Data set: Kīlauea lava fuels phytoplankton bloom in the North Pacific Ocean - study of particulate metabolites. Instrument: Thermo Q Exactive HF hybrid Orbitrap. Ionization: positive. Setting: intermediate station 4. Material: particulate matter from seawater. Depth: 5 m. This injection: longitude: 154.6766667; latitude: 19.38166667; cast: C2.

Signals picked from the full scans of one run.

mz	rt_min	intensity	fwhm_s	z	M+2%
328.063	4.95	3.9e4	4	-	-
380.005	4.95	3.6e4	4	-	-
182.105	4.95	7.7e5	3	1	-
306.081	4.95	4.3e5	4	1	-
265.054	4.95	3.6e5	3	1	-
301.102	4.95	2.0e5	3	-	-
160.060	4.95	1.8e5	3	2	-
151.091	4.95	1.8e5	4	1	-
296.052	4.95	1.8e5	4	-	-
122.089	4.95	1.3e5	4	-	-
163.579	4.95	1.0e5	3	-	-
342.129	4.95	9.7e4	4	-	-
277.056	4.95	8.0e4	3	-	-
150.552	4.95	7.9e4	3	-	-
292.092	4.95	5.4e4	4	-	-
390.033	4.95	5.2e4	4	-	-
152.071	4.95	5.2e4	3	-	-
226.160	4.95	5.1e4	4	-	-
159.041	4.95	4.8e4	3	-	-
283.065	4.95	4.3e4	3	-	-
143.066	4.95	4.2e4	3	-	-
290.103	4.95	4.1e4	3	-	-
358.043	4.95	3.9e4	4	-	-
203.084	4.95	3.8e4	4	-	-
151.055	4.96	8.9e5	4	2	-
180.096	4.96	8.4e5	4	-	-
172.069	4.96	1.2e5	3	-	-
317.074	4.96	1.1e5	4	-	-
440.170	4.96	7.8e4	3	-	-
132.078	4.96	7.8e4	4	-	-
171.065	4.96	7.2e4	4	-	-
123.046	4.96	6.4e4	1	-	-
333.119	4.96	5.9e4	4	-	-
237.083	4.96	5.5e4	2	-	-
175.117	4.96	4.0e4	4	-	-
298.049	4.97	5.1e4	4	-	-
300.096	4.97	4.5e4	4	-	-
399.144	4.97	4.0e4	2	-	-
281.027	4.97	4.0e4	3	-	-
179.090	4.97	3.9e4	3	-	-
380.025	4.97	3.6e4	3	-	-
305.075	4.97	3.6e4	3	-	-
280.075	4.97	3.6e4	3	-	-
156.991	4.98	2.6e5	4	-	-
188.563	4.98	1.5e5	5	-	-
123.046	4.98	7.7e4	3	-	-
595.406	4.99	6.0e4	2	-	-
157.086	5.00	4.2e4	6	-	-
95.050	5.00	6.8e5	8	-	-
99.014	5.00	6.4e4	8	-	-
111.522	5.00	5.6e4	3	-	-
313.155	5.00	4.3e4	3	-	-
111.538	5.00	3.9e4	7	-	-
608.386	5.01	1.5e5	2	1	-
550.326	5.02	1.9e5	2	1	-
94.546	5.02	1.3e5	8	-	-
141.983	5.03	6.9e4	27	-	-
123.046	5.04	7.8e4	4	-	-
239.128	5.05	3.9e4	3	-	-
158.003	5.08	8.0e5	26	-	-
156.991	5.08	2.9e5	3	-	-
94.547	5.08	1.1e5	6	-	-
111.021	5.09	6.7e5	4	-	-
258.218	5.09	4.1e4	3	-	-
622.365	5.09	6.5e4	2	-	-
222.609	5.09	5.2e4	4	-	-
249.154	5.10	3.2e5	3	1	-
232.127	5.10	1.6e5	2	-	-
148.106	5.10	5.9e4	4	-	-
231.143	5.10	3.9e4	3	-	-
171.102	5.12	4.0e4	15	-	-
406.244	5.13	1.1e5	3	1	-
123.046	5.13	8.7e4	3	-	-
214.986	5.13	3.6e4	4	-	-
245.138	5.13	1.1e5	2	-	-
222.607	5.13	5.5e4	7	-	-
111.538	5.13	4.8e4	7	-	-
227.128	5.14	5.2e4	3	-	-
149.096	5.14	4.1e4	12	-	-
123.046	5.14	8.6e4	1	-	-
111.021	5.15	6.2e5	3	-	-
175.573	5.15	8.4e4	3	-	-
268.086	5.15	1.4e5	3	-	-
155.060	5.15	1.3e5	3	-	-
284.058	5.15	5.6e4	3	-	-
211.094	5.15	4.6e4	3	-	-
309.112	5.16	1.4e5	3	-	-
195.081	5.16	1.1e5	5	-	-
189.112	5.16	9.2e4	3	-	-
221.060	5.16	7.5e4	4	-	-
171.102	5.16	7.5e4	4	-	-
95.050	5.17	6.9e5	3	-	-
156.991	5.17	2.7e5	4	-	-
111.522	5.18	5.7e4	7	-	-
99.014	5.19	5.0e4	12	-	-
111.021	5.19	6.5e5	2	-	-
95.050	5.20	6.4e5	4	-	-
188.563	5.20	2.0e5	5	-	-
94.546	5.20	1.3e5	6	-	-
652.412	5.20	5.7e4	3	-	-
158.003	5.21	7.4e5	17	-	-
327.010	5.21	4.7e4	3	-	-
111.021	5.22	7.0e5	6	-	-
390.249	5.22	1.2e5	7	1	-
197.020	5.23	3.8e4	14	-	-
594.352	5.24	1.2e5	2	1	-
392.264	5.25	8.1e4	2	-	-
102.026	5.25	3.6e4	31	-	-
218.157	5.25	8.9e4	40	-	-
95.050	5.27	6.2e5	8	-	-
120.024	5.27	2.7e5	7	-	-
123.046	5.27	9.6e4	9	-	-
418.176	5.29	9.7e4	5	-	-
666.391	5.29	3.7e4	3	-	-
94.546	5.29	1.2e5	11	-	-
188.563	5.30	1.8e5	9	-	-
156.991	5.31	2.7e5	4	-	-
247.202	5.31	3.6e4	2	-	-
184.133	5.31	1.5e5	3	-	-
202.144	5.31	1.2e5	3	-	-
111.522	5.31	6.4e4	9	-	-
222.608	5.31	5.2e4	7	-	-
156.138	5.31	4.6e4	2	-	-
111.021	5.32	5.9e5	2	-	-
416.176	5.32	6.1e4	2	-	-
193.122	5.32	3.6e4	3	-	-
111.021	5.34	6.3e5	7	-	-
211.096	5.34	8.8e4	3	-	-
123.046	5.34	8.6e4	2	-	-
105.034	5.34	4.7e4	4	-	-
149.060	5.35	2.4e5	3	1	-
233.078	5.35	1.4e5	3	-	-
150.085	5.35	1.2e5	4	-	-
157.086	5.35	3.7e4	10	-	-
302.914	5.35	3.6e4	85	-	-
157.122	5.35	4.1e4	4	-	-
214.986	5.36	3.8e4	15	-	-
156.991	5.38	2.5e5	1	-	-
472.254	5.39	1.1e5	4	-	-
95.050	5.40	5.5e5	2	-	-
156.991	5.41	2.8e5	2	-	-
120.024	5.41	2.7e5	47	-	-
227.983	5.41	1.8e5	583	-	-
463.230	5.41	6.4e4	2	-	-
188.563	5.41	1.9e5	3	-	-
151.091	5.41	1.4e5	3	-	-
638.378	5.41	8.1e4	2	-	-
293.999	5.41	7.1e4	48	-	-
95.050	5.42	7.3e5	4	-	-
102.042	5.42	4.8e4	11	-	-
119.086	5.42	4.1e4	5	-	-
216.096	5.43	9.0e4	13	-	-
188.563	5.43	2.7e5	4	-	-
373.233	5.43	4.2e4	2	-	-
196.048	5.44	2.9e5	58	2	-
101.079	5.45	3.8e4	16	-	-
274.201	5.45	5.0e4	3	-	-
147.066	5.45	3.9e4	3	-	-
398.217	5.45	3.8e4	4	-	-
158.003	5.46	7.1e5	7	-	-
149.023	5.46	3.1e5	7	-	-
99.014	5.46	4.9e4	14	-	-
146.060	5.46	4.1e4	4	-	-
111.021	5.47	7.1e5	4	-	-
156.991	5.47	2.9e5	4	-	-
222.607	5.47	5.8e4	7	-	-
229.144	5.47	3.6e4	3	-	-
193.122	5.47	3.5e4	3	-	-
111.538	5.48	4.6e4	12	-	-
123.046	5.48	1.0e5	10	-	-
188.563	5.50	2.2e5	2	-	-
141.983	5.50	5.3e4	6	-	-
95.050	5.51	6.8e5	8	-	-
151.005	5.51	4.0e4	7	-	-
169.977	5.52	6.0e5	533	-	-
111.021	5.52	6.1e5	2	-	-
184.003	5.52	1.2e5	460	-	-
260.001	5.53	1.7e5	359	-	-
274.090	5.53	3.9e4	19	-	-
102.042	5.53	3.7e4	3	-	-
94.546	5.54	1.4e5	11	-	-
222.608	5.54	5.4e4	8	-	-
585.400	5.55	9.4e4	2	1	-
176.992	5.56	5.2e4	53	-	-
158.003	5.56	6.7e5	5	-	-
111.021	5.56	5.8e5	2	-	-
149.023	5.56	2.8e5	6	-	-
296.971	5.57	8.8e4	265	-	-
156.991	5.57	2.6e5	4	-	-
148.106	5.57	8.5e4	4	-	-
213.149	5.57	4.7e4	4	-	-
193.127	5.58	9.6e4	4	-	-
147.100	5.58	5.2e4	3	-	-
123.046	5.58	1.1e5	7	-	-
141.984	5.58	6.5e4	5	-	-
173.960	5.59	3.9e4	60	-	-
132.035	5.59	3.6e4	10	-	-
386.239	5.60	5.1e4	2	-	-
188.563	5.61	2.1e5	2	-	-
339.158	5.62	1.0e5	3	1	-
296.141	5.62	4.3e4	2	-	-
119.085	5.62	4.0e4	2	-	-
99.014	5.63	5.1e4	5	-	-
214.986	5.63	3.6e4	4	-	-
149.023	5.63	2.7e5	8	-	-
222.606	5.64	5.3e4	7	-	-
111.021	5.65	6.4e5	7	-	-
188.563	5.65	1.9e5	6	-	-
182.154	5.65	4.9e4	3	-	-
169.009	5.65	7.1e4	159	-	-
102.042	5.65	4.1e4	9	-	-
197.020	5.65	3.7e4	4	-	-
95.050	5.67	5.8e5	3	-	-
156.991	5.67	2.7e5	4	-	-
243.088	5.67	5.4e4	3	-	-
158.003	5.67	6.7e5	6	-	-
249.095	5.67	1.3e5	3	-	-
94.546	5.68	1.1e5	5	-	-
123.046	5.68	1.0e5	3	-	-
456.259	5.68	9.1e4	3	1	-
839.536	5.69	3.6e4	2	-	-
156.991	5.70	2.7e5	2	-	-
453.344	5.70	7.1e4	3	-	-
428.228	5.70	6.3e4	4	-	-
371.225	5.70	4.1e4	2	-	-
102.043	5.70	4.0e4	5	-	-
112.018	5.71	2.9e5	424	-	-
123.046	5.72	1.1e5	2	-	-
286.201	5.74	7.7e4	3	-	-
222.608	5.74	5.4e4	6	-	-
408.252	5.74	4.1e4	2	-	-
188.563	5.74	2.0e5	2	-	-
94.546	5.74	1.0e5	6	-	-
156.991	5.75	2.7e5	3	-	-
102.026	5.76	3.8e4	18	-	-
94.547	5.77	1.1e5	7	-	-
111.021	5.78	6.2e5	4	-	-
149.023	5.78	2.7e5	5	-	-
218.211	5.78	7.2e4	71	-	-
229.144	5.78	6.7e4	3	-	-
111.522	5.79	7.4e4	4	-	-
99.014	5.81	4.1e4	1	-	-
111.021	5.82	6.9e5	2	-	-
156.991	5.82	2.8e5	9	-	-
94.546	5.83	1.2e5	4	-	-
99.014	5.83	4.5e4	2	-	-
99.513	5.83	4.1e4	6	-	-
487.219	5.83	3.8e4	2	-	-
158.003	5.84	7.0e5	7	-	-
95.050	5.84	4.7e5	3	-	-
155.991	5.84	1.4e5	369	-	-
188.563	5.84	1.8e5	8	-	-
190.979	5.84	4.3e4	84	-	-
479.179	5.85	4.9e4	2	-	-
430.265	5.86	3.7e4	2	-	-
158.003	5.87	6.6e5	2	-	-
111.021	5.87	6.6e5	2	-	-
207.143	5.87	5.9e4	3	-	-
99.014	5.88	3.9e4	2	-	-
222.608	5.89	5.0e4	6	-	-
213.149	5.89	4.6e4	3	-	-
118.123	5.90	9.4e4	3	-	-
222.606	5.90	5.5e4	14	-	-
456.236	5.90	4.5e4	2	-	-
197.020	5.90	3.6e4	4	-	-
123.046	5.90	1.1e5	3	-	-
99.014	5.91	4.9e4	2	-	-
149.023	5.91	2.5e5	5	-	-
188.563	5.91	2.0e5	2	-	-
111.021	5.92	6.5e5	3	-	-
94.546	5.92	1.2e5	4	-	-
123.046	5.93	1.1e5	3	-	-
297.188	5.94	1.7e5	3	1	-
111.522	5.94	5.5e4	11	-	-
167.999	5.94	1.8e5	509	-	-
243.123	5.94	4.5e4	3	-	-
99.014	5.94	3.6e4	2	-	-
141.983	5.95	6.4e4	25	-	-
111.021	5.95	6.7e5	2	-	-
214.986	5.95	3.6e4	9	-	-
533.069	5.96	1.2e5	2	1	43
94.546	5.96	1.1e5	4	-	-
531.072	5.96	1.0e5	2	-	-
157.086	5.96	3.8e4	2	-	-
550.095	5.96	3.6e4	2	-	-
420.259	5.96	5.3e4	3	-	-
111.021	5.98	6.3e5	2	-	-
475.326	5.98	4.1e5	2	1	-
227.175	5.98	1.6e5	2	2	-
498.402	5.98	8.6e4	3	1	-
470.370	5.98	7.9e4	2	-	-
94.546	5.99	1.2e5	3	-	-
191.070	5.99	3.6e4	4	-	-
202.143	6.00	5.3e4	57	-	-
181.122	6.00	4.8e4	5	-	-
227.128	6.00	4.1e4	3	-	-
262.165	6.00	3.7e4	3	-	-
123.046	6.00	1.3e5	11	-	-
221.117	6.01	4.6e4	3	-	-
156.991	6.02	2.8e5	7	-	-
149.023	6.02	2.7e5	23	-	-
102.026	6.02	4.8e4	30	-	-
430.191	6.02	4.6e4	2	-	-
412.233	6.02	4.6e4	4	-	-
220.133	6.02	3.9e4	3	-	-
102.092	6.03	8.8e4	18	-	-
94.546	6.04	1.2e5	6	-	-
111.522	6.04	6.6e4	9	-	-
153.011	6.04	5.5e4	64	-	-
99.014	6.04	4.6e4	6	-	-
259.154	6.06	3.9e4	3	-	-
218.111	6.06	7.9e5	3	1	-
309.175	6.06	4.9e5	3	1	-
265.120	6.06	3.4e5	3	1	-
192.562	6.06	1.0e5	2	-	-
219.115	6.06	9.5e4	3	-	-
133.084	6.06	7.3e4	3	-	-
134.090	6.06	6.6e4	3	-	-
172.049	6.06	6.4e4	3	-	-
181.102	6.06	5.7e4	3	-	-
343.090	6.06	5.3e4	2	-	-
197.020	6.06	4.2e4	5	-	-
302.073	6.06	3.6e4	2	-	-
286.099	6.07	1.8e5	3	1	-
180.096	6.07	1.8e5	3	-	-
281.143	6.07	9.3e4	3	-	-
141.983	6.07	6.4e4	7	-	-
263.111	6.07	1.4e5	3	-	-
217.105	6.08	7.7e4	3	-	-
440.241	6.08	7.3e4	5	-	-
207.124	6.08	6.4e4	5	-	-
222.607	6.08	5.7e4	10	-	-
95.050	6.09	4.3e5	5	-	-
102.092	6.09	8.1e4	31	-	-
214.986	6.09	3.6e4	10	-	-
156.991	6.11	2.7e5	9	-	-
197.020	6.11	4.4e4	4	-	-
95.050	6.14	4.3e5	3	-	-
111.021	6.15	5.7e5	3	-	-
188.563	6.15	2.1e5	11	-	-
94.546	6.16	1.2e5	3	-	-
111.522	6.16	5.5e4	2	-	-
207.138	6.16	3.9e4	4	-	-
111.541	6.17	2.9e5	149	-	-
123.046	6.17	1.3e5	4	-	-
111.092	6.17	1.2e5	2	-	-
211.133	6.17	4.1e4	4	-	-
219.160	6.17	4.0e4	8	-	-
99.014	6.17	3.7e4	5	-	-
158.003	6.18	6.7e5	24	-	-
111.021	6.18	6.0e5	3	-	-
201.146	6.18	6.3e4	62	-	-
102.027	6.18	4.2e4	4	-	-
197.020	6.19	3.8e4	2	-	-
111.538	6.20	5.2e4	26	-	-
95.050	6.21	3.9e5	3	-	-
141.983	6.21	6.3e4	5	-	-
197.020	6.21	3.8e4	4	-	-
94.546	6.22	1.2e5	7	-	-
236.165	6.22	3.7e5	3	1	-
99.014	6.23	5.1e4	3	-	-
104.009	6.23	4.0e4	139	-	-
111.522	6.23	6.8e4	7	-	-
102.042	6.25	4.3e4	20	-	-
94.546	6.26	1.3e5	6	-	-
222.608	6.26	4.9e4	5	-	-
110.060	6.27	3.7e4	49	-	-
111.021	6.28	5.8e5	6	-	-
141.983	6.28	6.0e4	6	-	-
95.050	6.29	3.9e5	4	-	-
524.262	6.29	6.4e4	2	-	-
195.993	6.30	1.6e5	564	-	-
197.020	6.30	3.7e4	4	-	-
182.581	6.31	6.3e4	3	-	-
361.197	6.32	7.5e4	3	-	-
203.128	6.32	9.8e4	2	-	-
323.128	6.32	9.0e4	3	-	-
162.068	6.32	6.3e4	3	-	-
282.101	6.32	5.3e4	3	-	-
156.991	6.33	2.6e5	6	-	-
178.099	6.33	6.8e4	3	-	-
360.191	6.33	5.7e4	3	-	-
185.117	6.33	5.1e4	3	-	-
359.184	6.33	4.8e4	2	-	-
235.075	6.33	3.5e4	2	-	-
209.077	6.34	6.1e4	15	-	-
243.159	6.34	5.4e4	3	-	-
214.986	6.34	4.0e4	11	-	-
207.138	6.34	4.1e4	3	-	-
459.234	6.35	8.3e4	3	-	-
111.021	6.35	6.3e5	2	-	-
101.985	6.35	9.2e4	407	-	-
95.050	6.37	4.3e5	5	-	-
222.609	6.37	5.1e4	2	-	-
152.143	6.37	4.1e4	3	-	-
99.014	6.37	3.5e4	4	-	-
198.149	6.37	4.0e5	3	1	-
216.159	6.37	2.5e5	3	1	-
261.217	6.37	5.9e4	2	-	-
238.141	6.37	4.5e4	2	-	-
